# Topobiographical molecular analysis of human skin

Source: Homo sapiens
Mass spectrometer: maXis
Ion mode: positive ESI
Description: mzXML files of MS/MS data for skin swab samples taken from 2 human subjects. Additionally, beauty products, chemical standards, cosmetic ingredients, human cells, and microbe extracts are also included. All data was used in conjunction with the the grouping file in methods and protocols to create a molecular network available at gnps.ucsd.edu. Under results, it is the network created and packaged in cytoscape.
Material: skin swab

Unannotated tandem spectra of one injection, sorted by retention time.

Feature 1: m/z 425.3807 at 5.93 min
mass | I
----- | -----
102.102 | 0.038
131.109 | 0.046
160.137 | 0.089
177.116 | 0.035
182.114 | 0.040
215.138 | 0.032
319.203 | 0.034
322.310 | 1.000
322.655 | 0.032
323.315 | 0.316
324.319 | 0.050
325.321 | 0.031
336.218 | 0.035
362.179 | 0.032

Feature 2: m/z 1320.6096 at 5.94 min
mass | I
----- | -----
144.982 | 0.120
218.108 | 0.120
306.137 | 0.101
310.182 | 0.096
328.232 | 0.091
355.150 | 0.196
371.137 | 0.134
403.248 | 0.124
692.376 | 0.096
697.375 | 0.139
819.347 | 0.101
875.931 | 0.105
1316.670 | 0.158
1320.592 | 1.000

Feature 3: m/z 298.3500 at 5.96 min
mass | I
----- | -----
108.091 | 0.059
135.119 | 0.062
153.124 | 0.056
163.020 | 0.059
201.193 | 0.059
204.179 | 0.071
221.222 | 0.065
239.235 | 0.106
240.234 | 0.059
257.245 | 0.220
275.252 | 0.065
283.174 | 0.062
296.297 | 0.065
298.347 | 1.000

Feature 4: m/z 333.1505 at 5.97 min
mass | I
----- | -----
105.033 | 0.087
135.116 | 0.073
149.061 | 0.317
150.064 | 0.206
170.122 | 0.070
171.033 | 0.073
177.127 | 0.073
179.021 | 0.077
223.059 | 0.084
233.090 | 0.077
253.209 | 0.115
291.188 | 0.112
331.185 | 0.073
333.146 | 1.000

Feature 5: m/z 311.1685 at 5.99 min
mass | I
----- | -----
105.070 | 0.119
125.059 | 0.126
135.045 | 1.000
136.052 | 0.136
146.071 | 0.099
150.132 | 0.073
161.096 | 0.367
161.122 | 0.073
162.103 | 0.209
177.047 | 0.070
180.153 | 0.086
218.125 | 0.073
309.131 | 0.179
311.166 | 0.281

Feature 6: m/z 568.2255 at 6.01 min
mass | I
----- | -----
97.102 | 0.068
102.067 | 0.078
105.034 | 0.337
107.046 | 0.078
149.060 | 1.000
150.064 | 0.123
167.107 | 0.068
193.086 | 0.569
194.090 | 0.117
195.098 | 0.074
213.769 | 0.094
341.101 | 0.592
342.108 | 0.110
407.287 | 0.078

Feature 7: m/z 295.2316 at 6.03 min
mass | I
----- | -----
109.101 | 0.155
122.104 | 0.151
135.119 | 0.227
149.133 | 0.231
151.112 | 0.183
161.131 | 0.155
173.133 | 0.235
179.004 | 0.147
179.144 | 1.000
180.146 | 0.151
199.151 | 0.183
259.208 | 0.219
277.218 | 0.948
295.230 | 0.211

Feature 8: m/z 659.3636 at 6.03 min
mass | I
----- | -----
105.036 | 0.070
133.085 | 0.061
144.079 | 0.058
163.077 | 0.075
165.090 | 0.053
218.093 | 0.058
233.190 | 0.053
271.179 | 0.056
365.135 | 1.000
366.138 | 0.214
367.145 | 0.070
475.276 | 0.061
566.475 | 0.056
647.437 | 0.107

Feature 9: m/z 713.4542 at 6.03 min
mass | I
----- | -----
105.029 | 0.082
215.089 | 0.066
255.152 | 0.093
267.125 | 0.066
365.136 | 0.569
365.197 | 0.085
366.138 | 0.667
367.141 | 1.000
368.147 | 0.327
699.493 | 0.066
709.490 | 0.074
710.512 | 0.209
711.495 | 0.091
713.444 | 0.876

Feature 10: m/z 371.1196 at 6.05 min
mass | I
----- | -----
105.034 | 1.000
106.035 | 0.135
163.077 | 0.937
164.077 | 0.262
209.029 | 0.119
253.031 | 0.103
295.045 | 0.135
309.102 | 0.171
329.140 | 0.107
368.144 | 0.143
368.362 | 0.139
369.156 | 0.119
369.359 | 0.139
371.115 | 0.750

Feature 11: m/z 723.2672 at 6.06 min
mass | I
----- | -----
105.033 | 0.038
120.046 | 0.023
121.102 | 0.038
160.086 | 0.025
163.073 | 0.023
177.114 | 0.025
215.170 | 0.026
365.131 | 0.030
379.247 | 0.039
381.110 | 1.000
382.114 | 0.327
383.110 | 0.135
559.357 | 0.028
721.471 | 0.036

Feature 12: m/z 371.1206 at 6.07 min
mass | I
----- | -----
105.035 | 1.000
106.036 | 0.101
163.075 | 0.828
164.080 | 0.240
164.999 | 0.109
244.021 | 0.118
262.990 | 0.168
277.040 | 0.139
283.265 | 0.244
309.096 | 0.101
310.298 | 0.151
311.058 | 0.126
368.142 | 0.160
371.116 | 0.765

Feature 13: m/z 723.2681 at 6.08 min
mass | I
----- | -----
102.070 | 0.034
199.120 | 0.034
243.171 | 0.041
245.138 | 0.034
255.231 | 0.034
268.020 | 0.039
324.679 | 0.046
347.185 | 0.036
381.111 | 1.000
382.113 | 0.265
383.110 | 0.111
384.121 | 0.049
547.278 | 0.039
721.467 | 0.072

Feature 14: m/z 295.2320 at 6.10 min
mass | I
----- | -----
107.086 | 0.143
109.101 | 0.118
149.134 | 0.130
151.111 | 0.444
152.116 | 0.115
163.148 | 0.121
189.126 | 0.177
197.011 | 0.143
207.170 | 0.127
241.199 | 0.127
249.216 | 0.227
257.248 | 0.161
277.216 | 1.000
278.221 | 0.388

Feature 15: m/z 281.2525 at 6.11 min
mass | I
----- | -----
95.091 | 0.490
111.120 | 0.510
133.103 | 0.431
149.131 | 0.726
151.114 | 0.451
161.127 | 0.471
169.164 | 0.431
177.164 | 0.392
181.158 | 0.490
203.181 | 0.510
237.217 | 0.412
245.226 | 1.000
261.221 | 0.431
266.213 | 0.392

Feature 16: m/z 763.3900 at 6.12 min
mass | I
----- | -----
146.983 | 0.035
203.044 | 0.039
321.143 | 0.030
322.148 | 0.036
341.267 | 0.028
365.137 | 0.155
366.142 | 0.022
367.142 | 0.027
421.234 | 1.000
421.309 | 0.022
422.236 | 0.267
423.239 | 0.050
435.091 | 0.026
437.081 | 0.039

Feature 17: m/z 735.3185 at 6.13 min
mass | I
----- | -----
225.152 | 0.213
243.162 | 0.346
259.163 | 0.127
261.172 | 0.354
269.179 | 0.182
287.189 | 0.363
306.200 | 0.095
313.204 | 0.199
331.216 | 0.305
332.212 | 0.101
350.234 | 0.095
377.200 | 0.118
393.173 | 0.101
735.309 | 1.000

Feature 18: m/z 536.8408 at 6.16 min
mass | I
----- | -----
133.088 | 0.182
221.137 | 0.121
227.201 | 1.000
228.205 | 0.111
293.678 | 0.093
384.773 | 0.093
505.367 | 0.093
525.851 | 0.382
526.344 | 0.246
526.849 | 0.132
528.814 | 0.146
534.215 | 0.104
534.353 | 0.661
534.858 | 0.261

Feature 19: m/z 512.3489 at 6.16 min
mass | I
----- | -----
227.201 | 1.000
228.206 | 0.215
347.185 | 0.088
385.268 | 0.099
391.192 | 0.085
392.200 | 0.081
393.207 | 0.120
452.192 | 0.099
503.832 | 0.447
504.334 | 0.275
506.297 | 0.229
506.812 | 0.144
508.319 | 0.088
512.345 | 0.539

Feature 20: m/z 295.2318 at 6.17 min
mass | I
----- | -----
105.070 | 0.127
107.087 | 0.124
125.097 | 0.130
133.102 | 0.164
149.131 | 0.227
151.112 | 0.475
152.116 | 0.187
161.133 | 0.204
175.145 | 0.144
203.141 | 0.134
241.190 | 0.141
249.220 | 0.214
277.216 | 1.000
278.216 | 0.251

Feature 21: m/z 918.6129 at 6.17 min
mass | I
----- | -----
227.200 | 0.955
228.205 | 0.225
247.934 | 0.220
250.910 | 0.144
321.929 | 0.306
433.947 | 0.207
454.939 | 0.215
545.955 | 0.348
565.963 | 0.498
657.972 | 0.149
677.976 | 0.588
789.989 | 1.000
790.994 | 0.192
902.567 | 0.154

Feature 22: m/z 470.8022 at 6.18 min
mass | I
----- | -----
177.109 | 0.137
181.094 | 0.094
227.201 | 1.000
228.203 | 0.289
338.179 | 0.094
423.269 | 0.097
451.797 | 0.130
459.807 | 0.242
460.299 | 0.126
462.277 | 0.339
462.776 | 0.195
468.315 | 0.224
468.821 | 0.166
470.799 | 0.365

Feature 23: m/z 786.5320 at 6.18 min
mass | I
----- | -----
99.045 | 0.045
109.102 | 0.071
125.068 | 0.051
128.043 | 0.047
135.119 | 0.043
227.201 | 1.000
228.202 | 0.168
279.080 | 0.043
305.165 | 0.045
709.736 | 0.045
769.488 | 0.208
770.492 | 0.112
772.510 | 0.045
786.521 | 0.860

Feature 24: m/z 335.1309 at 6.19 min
mass | I
----- | -----
149.062 | 0.252
151.114 | 0.150
193.087 | 0.143
279.060 | 0.163
280.114 | 0.163
289.187 | 0.163
293.180 | 0.136
293.763 | 0.136
296.160 | 0.150
308.134 | 0.143
318.022 | 0.143
332.332 | 0.626
333.194 | 0.150
333.333 | 1.000

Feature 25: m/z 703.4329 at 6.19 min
mass | I
----- | -----
125.093 | 0.148
164.080 | 0.148
177.110 | 0.142
181.080 | 0.142
227.202 | 0.187
228.198 | 0.155
239.163 | 0.142
263.130 | 0.148
343.156 | 0.174
365.133 | 1.000
378.199 | 0.168
485.290 | 0.155
503.251 | 0.206
538.264 | 0.148

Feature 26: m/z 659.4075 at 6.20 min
mass | I
----- | -----
133.081 | 0.403
147.126 | 0.328
184.100 | 0.343
215.152 | 0.403
221.142 | 0.373
321.199 | 0.358
351.098 | 0.388
365.138 | 1.000
459.222 | 0.343
461.270 | 0.358
550.664 | 0.343
650.462 | 0.388
656.841 | 0.343
657.360 | 0.492

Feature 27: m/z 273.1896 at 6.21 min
mass | I
----- | -----
129.070 | 0.104
155.087 | 0.091
157.100 | 0.077
167.089 | 0.074
169.110 | 0.060
183.111 | 0.058
197.131 | 0.172
210.103 | 0.060
212.158 | 0.114
225.127 | 0.269
226.133 | 0.093
239.148 | 0.056
255.173 | 0.165
273.186 | 1.000

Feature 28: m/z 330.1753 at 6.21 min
mass | I
----- | -----
91.055 | 0.271
92.059 | 0.159
105.033 | 0.096
121.029 | 0.064
145.090 | 0.056
149.024 | 1.000
149.060 | 0.225
150.065 | 0.064
205.085 | 0.289
227.071 | 0.061
240.264 | 0.061
268.260 | 0.093
269.271 | 0.056
313.147 | 0.074

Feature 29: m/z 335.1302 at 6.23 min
mass | I
----- | -----
119.083 | 0.423
129.059 | 0.443
135.112 | 0.404
147.118 | 0.385
149.061 | 0.462
151.098 | 1.000
209.121 | 0.385
253.111 | 0.423
291.122 | 0.443
295.167 | 0.962
314.146 | 0.443
319.286 | 0.654
332.331 | 0.904
333.337 | 0.692

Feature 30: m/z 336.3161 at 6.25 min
mass | I
----- | -----
128.117 | 0.421
133.085 | 0.474
142.943 | 0.404
147.022 | 0.368
149.061 | 0.421
151.098 | 0.860
177.100 | 0.474
201.165 | 0.404
291.123 | 0.614
293.129 | 0.544
293.156 | 0.421
319.283 | 1.000
320.293 | 0.386
334.158 | 0.421

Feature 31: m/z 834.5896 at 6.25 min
mass | I
----- | -----
227.201 | 1.000
228.202 | 0.163
256.237 | 0.093
319.199 | 0.093
319.286 | 0.125
336.309 | 0.131
341.267 | 0.799
342.272 | 0.137
416.268 | 0.166
421.224 | 0.214
422.225 | 0.214
436.311 | 0.105
817.536 | 0.153
831.532 | 0.102

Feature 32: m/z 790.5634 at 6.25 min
mass | I
----- | -----
210.137 | 0.083
221.083 | 0.086
227.201 | 1.000
228.204 | 0.248
255.234 | 0.090
337.324 | 0.086
410.241 | 0.094
421.213 | 0.115
443.202 | 0.147
444.200 | 0.094
662.381 | 0.094
773.513 | 0.201
786.514 | 0.090
787.403 | 0.086

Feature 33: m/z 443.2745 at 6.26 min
mass | I
----- | -----
124.992 | 0.056
133.085 | 0.128
142.084 | 0.051
165.082 | 0.053
171.101 | 0.053
177.113 | 0.093
195.123 | 0.500
213.221 | 0.053
255.166 | 0.063
257.249 | 0.098
265.160 | 0.058
363.311 | 1.000
364.309 | 0.260
381.164 | 0.109

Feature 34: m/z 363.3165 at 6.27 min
mass | I
----- | -----
106.036 | 0.436
121.100 | 0.282
133.089 | 0.282
134.090 | 0.615
151.092 | 0.295
163.077 | 0.346
164.079 | 0.667
165.082 | 0.295
195.122 | 1.000
217.190 | 0.359
267.230 | 0.423
327.195 | 0.308
349.294 | 0.423
363.311 | 0.500

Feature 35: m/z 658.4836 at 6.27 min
mass | I
----- | -----
133.085 | 0.052
168.118 | 0.040
227.200 | 1.000
228.202 | 0.258
229.207 | 0.058
255.227 | 0.089
267.237 | 0.045
359.285 | 0.050
365.135 | 0.042
383.207 | 0.040
639.472 | 0.041
641.452 | 0.224
642.449 | 0.112
656.491 | 0.048

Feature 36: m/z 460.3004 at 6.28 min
mass | I
----- | -----
133.085 | 0.087
169.205 | 0.028
172.944 | 0.030
195.123 | 0.197
209.020 | 0.028
213.219 | 0.035
257.247 | 0.043
363.310 | 1.000
364.314 | 0.178
365.319 | 0.045
369.170 | 0.035
380.339 | 0.064
393.779 | 0.029
398.130 | 0.045

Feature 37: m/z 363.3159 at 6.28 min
mass | I
----- | -----
129.017 | 0.349
133.084 | 0.340
135.043 | 0.481
136.042 | 0.236
151.097 | 0.349
161.095 | 0.330
164.083 | 0.368
185.080 | 0.264
186.080 | 0.236
195.122 | 1.000
227.202 | 0.340
267.234 | 0.274
321.039 | 0.274
363.314 | 0.283

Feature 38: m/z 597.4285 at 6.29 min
mass | I
----- | -----
133.087 | 0.133
141.112 | 0.089
177.118 | 0.133
213.784 | 0.083
227.200 | 1.000
228.202 | 0.136
229.205 | 0.074
254.165 | 0.077
301.141 | 0.163
317.117 | 0.083
317.208 | 0.092
319.223 | 0.175
415.247 | 0.095
503.411 | 0.118

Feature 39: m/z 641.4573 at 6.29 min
mass | I
----- | -----
133.089 | 0.173
157.120 | 0.169
161.103 | 0.096
205.198 | 0.100
227.199 | 0.406
255.233 | 0.137
269.933 | 0.112
312.219 | 0.153
317.177 | 0.133
365.136 | 1.000
366.144 | 0.181
367.099 | 0.100
627.456 | 0.116
639.413 | 0.100

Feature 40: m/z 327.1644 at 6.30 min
mass | I
----- | -----
105.067 | 0.059
109.098 | 0.062
117.074 | 0.070
118.077 | 0.118
135.044 | 0.208
146.073 | 0.259
161.096 | 1.000
161.119 | 0.067
162.097 | 0.129
250.159 | 0.065
263.240 | 0.065
292.276 | 0.070
303.309 | 0.065
325.179 | 0.073

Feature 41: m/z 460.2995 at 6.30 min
mass | I
----- | -----
119.078 | 0.088
133.088 | 0.172
177.112 | 0.127
195.123 | 0.197
228.031 | 0.081
252.134 | 0.085
363.310 | 1.000
364.315 | 0.282
365.314 | 0.113
369.156 | 0.095
380.335 | 0.102
417.144 | 0.085
457.308 | 0.134
458.275 | 0.106

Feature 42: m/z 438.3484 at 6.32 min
mass | I
----- | -----
100.077 | 0.059
101.062 | 0.067
109.068 | 0.070
139.978 | 0.061
219.207 | 0.064
227.201 | 1.000
227.284 | 0.064
228.203 | 0.346
229.128 | 0.059
229.207 | 0.081
369.156 | 0.087
419.323 | 0.109
421.316 | 0.249
438.345 | 0.067

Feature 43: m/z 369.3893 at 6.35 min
mass | I
----- | -----
127.149 | 0.017
196.135 | 0.014
227.131 | 0.014
260.213 | 0.014
313.253 | 0.014
324.326 | 0.116
325.332 | 0.018
327.204 | 0.015
345.203 | 0.029
347.199 | 0.020
353.227 | 0.015
367.141 | 0.026
367.218 | 0.013
369.384 | 1.000

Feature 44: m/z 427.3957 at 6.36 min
mass | I
----- | -----
103.054 | 0.035
107.084 | 0.036
123.119 | 0.030
147.117 | 0.032
210.105 | 0.035
211.928 | 0.035
281.223 | 0.032
324.326 | 1.000
325.330 | 0.457
330.238 | 0.030
364.279 | 0.035
407.346 | 0.032
408.335 | 0.049
427.392 | 0.158

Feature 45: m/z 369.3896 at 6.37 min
mass | I
----- | -----
95.081 | 0.077
102.096 | 0.070
115.086 | 0.066
127.077 | 0.070
133.084 | 0.070
139.116 | 0.073
227.123 | 0.087
235.214 | 0.091
287.270 | 0.080
324.325 | 1.000
325.330 | 0.084
328.210 | 0.073
333.207 | 0.070
345.209 | 0.080

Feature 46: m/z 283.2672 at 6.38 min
mass | I
----- | -----
113.130 | 0.300
121.100 | 0.614
123.115 | 0.314
135.115 | 0.457
137.134 | 0.300
139.108 | 0.314
177.165 | 0.357
182.172 | 0.386
187.166 | 0.314
191.182 | 0.314
211.208 | 0.457
228.223 | 0.329
247.241 | 1.000
265.253 | 0.843

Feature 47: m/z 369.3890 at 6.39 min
mass | I
----- | -----
107.070 | 0.027
154.931 | 0.029
165.094 | 0.029
223.149 | 0.026
227.129 | 0.045
287.267 | 0.026
324.327 | 0.189
325.326 | 0.054
326.329 | 0.049
351.156 | 0.027
355.104 | 0.029
367.140 | 0.045
367.209 | 0.029
369.385 | 1.000

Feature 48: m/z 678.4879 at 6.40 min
mass | I
----- | -----
131.068 | 0.107
133.088 | 0.174
199.126 | 0.120
334.202 | 0.103
337.109 | 0.207
353.168 | 0.157
355.236 | 0.120
365.134 | 0.430
379.152 | 0.203
380.157 | 0.219
388.240 | 0.095
661.457 | 0.285
662.454 | 0.264
678.479 | 1.000

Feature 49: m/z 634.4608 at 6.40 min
mass | I
----- | -----
133.084 | 0.104
175.095 | 0.112
205.169 | 0.108
247.199 | 0.154
275.225 | 0.117
293.238 | 0.104
298.168 | 0.104
319.220 | 0.196
337.107 | 0.396
338.113 | 0.108
491.293 | 0.158
617.429 | 0.358
618.422 | 0.158
634.454 | 1.000

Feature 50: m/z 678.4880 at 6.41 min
mass | I
----- | -----
128.068 | 0.341
133.086 | 0.762
177.111 | 0.466
265.166 | 0.409
337.110 | 0.523
338.104 | 0.318
353.169 | 0.500
365.139 | 1.000
366.128 | 0.398
380.154 | 0.500
661.449 | 0.977
662.462 | 0.591
663.456 | 0.330
676.491 | 0.352

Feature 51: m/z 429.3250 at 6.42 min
mass | I
----- | -----
110.089 | 0.065
130.066 | 0.075
137.120 | 0.072
151.097 | 0.065
192.102 | 0.062
202.131 | 0.062
285.163 | 0.107
295.028 | 0.075
313.176 | 0.068
324.328 | 0.111
383.173 | 0.065
420.219 | 0.068
427.118 | 0.068
429.320 | 1.000

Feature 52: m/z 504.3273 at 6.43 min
mass | I
----- | -----
133.088 | 0.046
239.147 | 0.067
257.248 | 0.026
359.204 | 0.073
360.212 | 0.025
407.336 | 1.000
408.340 | 0.218
409.341 | 0.050
424.360 | 0.279
425.366 | 0.088
429.329 | 0.032
485.347 | 0.123
486.352 | 0.049
502.372 | 0.078

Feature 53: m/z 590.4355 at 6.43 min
mass | I
----- | -----
121.067 | 0.158
133.085 | 0.320
154.054 | 0.099
169.084 | 0.099
177.114 | 0.210
195.123 | 0.126
199.126 | 0.119
210.120 | 0.099
221.133 | 0.162
291.230 | 0.130
327.206 | 0.142
447.249 | 0.142
573.403 | 1.000
574.400 | 0.312

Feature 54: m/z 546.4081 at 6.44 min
mass | I
----- | -----
121.065 | 0.146
133.089 | 0.125
177.112 | 0.085
209.117 | 0.107
254.153 | 0.100
291.235 | 0.217
335.252 | 0.142
336.259 | 0.107
403.233 | 0.274
497.210 | 0.103
529.371 | 1.000
530.379 | 0.349
531.377 | 0.132
543.394 | 0.103

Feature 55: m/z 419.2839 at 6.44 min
mass | I
----- | -----
105.033 | 0.155
106.038 | 0.151
113.963 | 0.083
117.069 | 0.079
119.007 | 0.079
141.116 | 0.083
160.970 | 0.087
163.075 | 0.196
177.105 | 0.079
198.986 | 0.079
358.297 | 0.079
366.038 | 0.106
417.183 | 0.117
419.278 | 1.000

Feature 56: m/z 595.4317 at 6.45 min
mass | I
----- | -----
102.068 | 0.413
133.086 | 0.619
135.121 | 0.508
149.059 | 1.000
183.216 | 0.413
320.185 | 0.429
341.100 | 0.937
377.219 | 0.667
385.655 | 0.413
517.368 | 0.413
580.221 | 0.556
586.910 | 0.794
587.404 | 0.874
589.385 | 0.556

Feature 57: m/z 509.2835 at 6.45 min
mass | I
----- | -----
112.073 | 0.059
146.100 | 0.057
160.129 | 0.057
166.093 | 0.059
177.117 | 0.077
177.161 | 0.055
199.125 | 0.059
223.149 | 0.061
243.156 | 0.071
409.358 | 0.066
429.318 | 0.952
430.322 | 0.164
485.821 | 0.057
507.329 | 1.000

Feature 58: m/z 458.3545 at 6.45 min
mass | I
----- | -----
133.088 | 0.152
135.082 | 0.071
165.092 | 0.101
178.123 | 0.071
221.137 | 0.101
247.207 | 0.103
291.234 | 0.136
313.247 | 0.073
315.181 | 1.000
316.182 | 0.128
441.322 | 0.853
442.326 | 0.106
443.336 | 0.076
455.333 | 0.087

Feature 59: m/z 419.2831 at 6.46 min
mass | I
----- | -----
105.035 | 0.223
133.086 | 0.055
134.089 | 0.057
163.077 | 0.223
164.078 | 0.055
191.918 | 0.052
221.150 | 0.055
239.154 | 0.055
273.166 | 0.064
305.065 | 0.057
318.199 | 0.050
388.702 | 0.068
399.322 | 0.073
419.277 | 1.000

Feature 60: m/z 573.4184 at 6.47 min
mass | I
----- | -----
133.086 | 0.337
177.111 | 0.288
333.185 | 0.319
357.770 | 0.227
455.335 | 0.411
497.420 | 0.245
539.501 | 0.251
564.895 | 0.620
565.399 | 0.270
567.378 | 0.362
567.868 | 0.264
570.263 | 0.245
570.465 | 1.000
571.460 | 0.515

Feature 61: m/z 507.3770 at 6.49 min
mass | I
----- | -----
133.087 | 0.185
177.114 | 0.073
221.139 | 0.071
295.689 | 0.064
333.196 | 0.053
414.764 | 0.074
415.266 | 0.061
498.857 | 0.708
499.359 | 0.352
499.860 | 0.101
501.332 | 0.398
501.832 | 0.120
502.332 | 0.085
507.369 | 1.000

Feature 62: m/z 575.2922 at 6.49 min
mass | I
----- | -----
124.081 | 0.289
133.088 | 0.374
142.939 | 0.494
144.072 | 0.325
149.062 | 0.699
193.090 | 0.301
239.088 | 0.398
339.262 | 0.301
451.299 | 0.337
455.333 | 1.000
495.399 | 0.313
496.330 | 0.398
565.409 | 0.301
573.392 | 0.385

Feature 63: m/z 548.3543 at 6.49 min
mass | I
----- | -----
133.087 | 0.129
177.113 | 0.150
257.247 | 0.087
283.173 | 0.090
451.363 | 1.000
452.366 | 0.249
453.377 | 0.099
468.388 | 0.835
469.388 | 0.207
470.399 | 0.159
473.345 | 0.117
529.373 | 0.165
530.391 | 0.153
542.883 | 0.162

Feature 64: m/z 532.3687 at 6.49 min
mass | I
----- | -----
102.069 | 0.151
133.085 | 0.324
301.273 | 0.143
451.363 | 0.737
452.363 | 0.276
520.868 | 0.380
521.373 | 0.328
523.348 | 0.230
523.848 | 0.237
527.871 | 0.160
529.381 | 0.859
529.887 | 1.000
530.388 | 0.367
532.363 | 0.571

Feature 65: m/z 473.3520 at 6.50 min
mass | I
----- | -----
124.083 | 0.119
131.070 | 0.127
133.086 | 0.496
177.112 | 0.479
199.125 | 0.326
210.120 | 0.208
215.120 | 0.119
219.122 | 0.165
221.139 | 0.263
230.146 | 0.123
257.253 | 0.114
384.236 | 0.110
459.276 | 0.131
473.347 | 1.000

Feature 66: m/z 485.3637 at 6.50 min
mass | I
----- | -----
133.087 | 0.081
177.112 | 0.100
232.129 | 0.047
384.231 | 0.066
392.750 | 0.093
395.228 | 0.061
476.843 | 1.000
477.344 | 0.444
477.848 | 0.143
479.320 | 0.402
479.823 | 0.212
480.324 | 0.062
482.400 | 0.055
483.847 | 0.038

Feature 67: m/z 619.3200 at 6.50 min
mass | I
----- | -----
142.940 | 0.327
195.063 | 0.198
221.075 | 0.121
239.087 | 0.349
265.103 | 0.168
283.114 | 0.148
287.147 | 0.157
319.225 | 0.121
499.360 | 1.000
500.366 | 0.407
501.365 | 0.129
515.351 | 0.146
516.359 | 0.137
617.175 | 0.140

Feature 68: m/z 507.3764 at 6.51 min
mass | I
----- | -----
124.079 | 0.075
133.085 | 0.193
177.115 | 0.110
289.163 | 0.106
301.276 | 0.079
309.185 | 0.072
320.182 | 0.075
465.792 | 0.083
498.856 | 0.464
499.357 | 0.373
499.859 | 0.184
501.337 | 0.317
501.838 | 0.131
507.370 | 1.000

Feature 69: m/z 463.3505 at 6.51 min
mass | I
----- | -----
124.083 | 0.053
133.086 | 0.136
221.136 | 0.047
243.150 | 0.041
257.248 | 0.064
370.736 | 0.089
373.214 | 0.094
446.315 | 0.061
454.830 | 1.000
455.331 | 0.500
455.831 | 0.118
457.308 | 0.384
457.808 | 0.195
463.344 | 0.483

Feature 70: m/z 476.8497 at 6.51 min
mass | I
----- | -----
102.067 | 0.184
133.087 | 0.510
177.111 | 0.516
221.137 | 0.213
243.151 | 0.187
301.268 | 0.210
384.234 | 0.239
384.731 | 0.184
393.242 | 0.187
468.329 | 0.197
468.828 | 0.187
473.806 | 0.174
475.310 | 0.281
476.843 | 1.000

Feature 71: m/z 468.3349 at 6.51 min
mass | I
----- | -----
133.087 | 0.212
177.112 | 0.201
199.128 | 0.111
210.117 | 0.120
373.214 | 0.206
373.715 | 0.129
384.236 | 0.155
457.307 | 1.000
457.811 | 0.428
458.311 | 0.432
465.292 | 0.119
465.819 | 0.884
466.322 | 0.880
466.823 | 0.217

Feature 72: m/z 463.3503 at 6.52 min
mass | I
----- | -----
133.085 | 0.141
177.111 | 0.089
333.191 | 0.046
335.761 | 0.046
362.222 | 0.058
370.736 | 0.092
371.239 | 0.052
373.213 | 0.090
454.830 | 1.000
455.331 | 0.479
455.832 | 0.192
456.336 | 0.052
457.308 | 0.461
457.808 | 0.163

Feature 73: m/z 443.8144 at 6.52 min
mass | I
----- | -----
133.086 | 0.169
177.112 | 0.146
340.212 | 0.140
348.721 | 0.113
351.200 | 0.188
362.220 | 0.126
432.816 | 0.602
433.317 | 0.479
433.820 | 0.193
435.296 | 1.000
435.796 | 0.431
436.298 | 0.151
441.329 | 0.210
441.834 | 0.173

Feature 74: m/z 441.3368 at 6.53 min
mass | I
----- | -----
133.087 | 0.091
177.113 | 0.054
333.192 | 0.058
340.207 | 0.123
348.722 | 0.065
349.226 | 0.049
351.199 | 0.130
432.816 | 1.000
433.318 | 0.517
433.819 | 0.079
435.295 | 0.578
435.796 | 0.137
436.301 | 0.063
441.331 | 0.324

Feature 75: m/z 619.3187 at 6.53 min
mass | I
----- | -----
111.046 | 0.268
133.088 | 0.346
135.092 | 0.331
177.114 | 0.425
221.072 | 0.323
243.122 | 0.268
257.246 | 0.410
287.145 | 0.449
371.229 | 0.394
499.360 | 1.000
501.372 | 0.401
539.353 | 0.378
539.416 | 0.859
540.425 | 0.378

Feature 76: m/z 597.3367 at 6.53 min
mass | I
----- | -----
105.033 | 0.113
133.086 | 0.100
149.059 | 0.255
163.076 | 0.382
164.079 | 0.086
177.110 | 0.137
193.086 | 0.096
234.060 | 0.074
283.259 | 0.076
341.102 | 0.078
408.938 | 0.071
517.372 | 1.000
518.376 | 0.201
595.380 | 0.088

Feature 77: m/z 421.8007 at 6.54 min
mass | I
----- | -----
133.087 | 0.126
221.137 | 0.115
232.130 | 0.100
318.195 | 0.115
329.187 | 0.305
329.691 | 0.112
340.206 | 0.099
410.803 | 0.397
411.305 | 0.406
411.809 | 0.117
413.282 | 1.000
413.783 | 0.508
419.318 | 0.181
421.795 | 0.489

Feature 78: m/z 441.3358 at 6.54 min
mass | I
----- | -----
102.068 | 0.091
113.134 | 0.091
133.086 | 0.107
340.210 | 0.180
340.713 | 0.117
351.198 | 0.143
422.360 | 0.093
432.816 | 1.000
433.316 | 0.457
433.820 | 0.133
435.294 | 0.549
435.797 | 0.333
439.320 | 0.099
439.827 | 0.105

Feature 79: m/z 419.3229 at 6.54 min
mass | I
----- | -----
133.087 | 0.156
177.112 | 0.102
257.248 | 0.118
276.151 | 0.092
298.172 | 0.101
318.194 | 0.237
326.709 | 0.140
329.186 | 0.372
402.289 | 0.095
410.804 | 0.750
411.303 | 0.336
411.800 | 0.257
413.281 | 1.000
413.784 | 0.188

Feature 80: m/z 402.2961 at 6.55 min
mass | I
----- | -----
133.085 | 0.547
155.100 | 0.284
177.112 | 0.577
199.126 | 0.547
221.140 | 0.572
243.154 | 0.343
307.176 | 0.632
318.195 | 0.814
318.697 | 0.284
391.269 | 1.000
391.768 | 0.398
399.309 | 0.318
399.754 | 0.364
400.253 | 0.301

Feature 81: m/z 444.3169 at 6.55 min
mass | I
----- | -----
107.089 | 0.168
177.110 | 0.174
199.126 | 0.323
221.134 | 0.168
243.152 | 0.174
351.202 | 0.323
429.313 | 0.200
432.821 | 0.497
433.315 | 0.323
433.350 | 0.239
435.296 | 1.000
435.805 | 0.594
436.297 | 0.439
439.837 | 0.213

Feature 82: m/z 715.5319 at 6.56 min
mass | I
----- | -----
117.092 | 0.277
133.086 | 0.878
161.119 | 0.236
169.195 | 0.232
177.112 | 1.000
213.224 | 0.218
221.140 | 0.382
257.247 | 0.560
265.165 | 0.255
301.272 | 0.483
302.277 | 0.243
309.192 | 0.169
353.216 | 0.195
547.330 | 0.253

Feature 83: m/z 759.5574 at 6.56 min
mass | I
----- | -----
117.090 | 0.134
131.071 | 0.222
133.087 | 0.296
177.112 | 0.339
213.224 | 0.242
221.138 | 0.436
257.250 | 0.353
258.252 | 0.120
265.167 | 0.265
301.275 | 0.208
309.193 | 0.179
353.216 | 0.154
591.364 | 0.202
759.546 | 1.000

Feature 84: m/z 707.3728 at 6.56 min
mass | I
----- | -----
265.103 | 0.135
337.090 | 0.192
365.140 | 0.223
366.138 | 0.131
391.219 | 0.123
587.410 | 1.000
588.414 | 0.508
605.424 | 0.339
606.431 | 0.258
607.430 | 0.331
608.438 | 0.177
627.466 | 0.289
703.539 | 0.239
704.532 | 0.185

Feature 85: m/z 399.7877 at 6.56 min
mass | I
----- | -----
131.092 | 0.238
133.085 | 0.376
155.097 | 0.248
166.087 | 0.238
249.129 | 0.257
274.174 | 0.293
277.092 | 0.440
296.182 | 0.413
307.175 | 0.596
380.328 | 0.284
381.298 | 0.275
388.792 | 0.403
389.285 | 0.449
391.266 | 1.000

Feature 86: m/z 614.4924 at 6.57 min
mass | I
----- | -----
133.083 | 0.127
149.134 | 0.059
155.095 | 0.057
167.109 | 0.059
174.157 | 0.084
228.058 | 0.054
271.264 | 0.063
415.255 | 0.238
552.200 | 0.057
597.451 | 0.464
598.456 | 0.163
599.470 | 0.118
612.472 | 0.088
614.485 | 1.000

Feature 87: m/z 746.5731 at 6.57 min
mass | I
----- | -----
133.087 | 0.036
177.109 | 0.036
221.140 | 0.045
309.191 | 0.032
397.232 | 0.032
547.330 | 0.032
631.447 | 0.042
645.499 | 0.039
649.451 | 1.000
650.453 | 0.637
651.451 | 0.074
652.442 | 0.032
729.529 | 0.073
730.542 | 0.086

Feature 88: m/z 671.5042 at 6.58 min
mass | I
----- | -----
117.090 | 0.207
133.087 | 0.995
161.117 | 0.136
169.195 | 0.196
177.112 | 1.000
213.221 | 0.352
221.138 | 0.460
257.248 | 0.678
258.252 | 0.185
265.164 | 0.325
301.274 | 0.551
309.191 | 0.243
353.217 | 0.184
503.308 | 0.342

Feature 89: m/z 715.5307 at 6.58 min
mass | I
----- | -----
133.086 | 0.792
157.122 | 0.197
177.111 | 0.437
215.168 | 0.141
221.140 | 0.134
257.248 | 0.268
258.253 | 0.155
265.164 | 0.416
283.175 | 0.158
301.275 | 0.271
302.278 | 0.166
485.293 | 0.180
649.437 | 0.141
715.522 | 1.000

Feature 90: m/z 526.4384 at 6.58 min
mass | I
----- | -----
133.087 | 0.159
177.110 | 0.188
183.211 | 0.086
265.167 | 0.084
271.265 | 0.104
283.174 | 0.089
316.303 | 0.102
327.204 | 0.321
328.205 | 0.089
384.745 | 0.076
508.385 | 0.089
509.404 | 1.000
510.406 | 0.640
511.411 | 0.123

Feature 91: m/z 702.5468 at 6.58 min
mass | I
----- | -----
133.086 | 0.205
177.107 | 0.205
235.134 | 0.144
263.246 | 0.167
353.217 | 0.161
413.197 | 0.172
503.303 | 0.400
605.425 | 1.000
606.430 | 0.478
607.415 | 0.261
608.424 | 0.156
627.465 | 0.172
685.509 | 0.661
686.508 | 0.467
